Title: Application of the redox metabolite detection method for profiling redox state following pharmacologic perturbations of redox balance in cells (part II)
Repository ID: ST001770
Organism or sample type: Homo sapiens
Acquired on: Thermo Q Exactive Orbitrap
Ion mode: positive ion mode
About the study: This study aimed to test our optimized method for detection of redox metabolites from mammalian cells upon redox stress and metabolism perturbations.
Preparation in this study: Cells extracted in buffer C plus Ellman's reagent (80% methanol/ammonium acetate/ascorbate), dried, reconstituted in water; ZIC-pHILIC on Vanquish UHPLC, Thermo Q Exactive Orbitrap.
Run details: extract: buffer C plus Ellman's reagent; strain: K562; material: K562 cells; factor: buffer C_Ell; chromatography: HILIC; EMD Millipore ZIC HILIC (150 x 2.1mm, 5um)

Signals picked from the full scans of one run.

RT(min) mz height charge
14.11 349.230 1.6e7 -
14.11 371.212 4.4e6 -
14.11 175.111 2.6e6 -
14.11 74.096 2.2e6 -
14.11 130.097 2.1e6 -
14.14 175.119 4.2e8 1
14.14 176.116 5.9e6 1
14.14 158.092 3.4e6 1
14.14 523.342 2.8e6 1
14.14 697.452 1.2e6 -
14.18 175.111 2.6e6 -
14.18 350.234 1.9e6 1
14.18 116.070 1.8e6 1
14.22 386.206 4.2e6 1
14.22 175.113 3.2e6 -
14.22 185.127 2.2e6 -
14.32 175.127 1.9e6 -
14.36 197.101 3.1e6 -
14.43 74.096 2.8e6 -
14.69 189.134 2.0e6 1
16.69 118.086 2.8e6 -
16.88 74.096 3.2e6 -
16.88 158.165 1.9e6 1
18.41 128.953 1.7e6 -
18.59 146.165 8.0e6 -
18.81 128.948 1.2e6 -
18.88 234.917 9.5e7 -
18.88 340.881 4.9e7 -
18.88 380.874 3.3e7 1
18.88 446.845 2.7e7 -
18.88 486.838 1.5e7 1
18.88 208.938 5.8e6 -
18.88 632.846 2.3e6 -
18.88 128.948 1.7e6 -
18.88 130.957 1.6e6 -
18.88 128.957 1.6e6 -
18.88 236.921 1.3e6 -
18.88 718.801 1.2e6 -
18.88 844.773 1.1e6 -
18.91 128.953 2.4e8 -
18.91 274.909 8.0e7 1
18.91 508.846 6.3e6 -
18.91 592.802 5.6e6 1
18.91 804.757 2.2e6 1
18.91 782.773 2.2e6 -
18.91 526.883 2.0e6 -
18.91 380.899 1.8e6 -
18.91 420.866 1.7e6 -
18.91 826.738 1.5e6 1
18.91 541.819 1.5e6 -
18.91 665.819 1.2e6 -
18.95 168.946 2.7e7 -
18.95 424.863 1.2e7 -
18.95 570.846 4.5e6 1
18.95 654.828 3.3e6 1
18.95 235.921 2.2e6 -
18.95 764.737 2.2e6 -
18.95 738.810 1.8e6 1
18.95 581.837 1.5e6 -
18.95 716.828 1.5e6 -
18.95 393.863 1.4e6 -
18.95 466.841 1.4e6 -
18.95 539.846 1.3e6 -
18.95 497.855 1.3e6 -
18.95 561.828 1.2e6 -
18.95 623.828 1.2e6 -
18.95 696.819 1.2e6 -
18.98 552.810 1.4e7 -
18.98 318.899 1.2e7 1
18.98 402.881 1.0e7 1
18.98 530.828 6.7e6 1
18.98 636.791 5.9e6 1
18.98 658.773 5.7e6 1
18.98 296.917 5.6e6 -
18.98 592.828 5.0e6 1
18.98 614.809 4.9e6 1
18.98 486.864 4.9e6 1
18.98 252.928 4.0e6 1
18.98 676.809 3.7e6 -
18.98 464.882 3.6e6 -
18.98 698.791 3.6e6 -
18.98 314.902 3.5e6 -
18.98 720.774 2.9e6 1
18.98 129.957 2.8e6 -
18.98 358.892 2.8e6 -
18.98 698.764 2.2e6 -
18.98 548.865 1.9e6 1
18.98 341.884 1.8e6 -
18.98 435.854 1.8e6 -
18.98 742.756 1.5e6 -
18.98 822.792 1.4e6 -
18.98 760.792 1.4e6 -
18.98 447.849 1.4e6 1
18.98 906.774 1.2e6 -
18.98 499.827 1.1e6 -
19.02 354.894 1.7e6 -
19.02 612.837 1.2e6 -
19.06 128.948 1.5e6 -
19.13 234.076 1.4e6 -
19.13 128.959 1.2e6 -
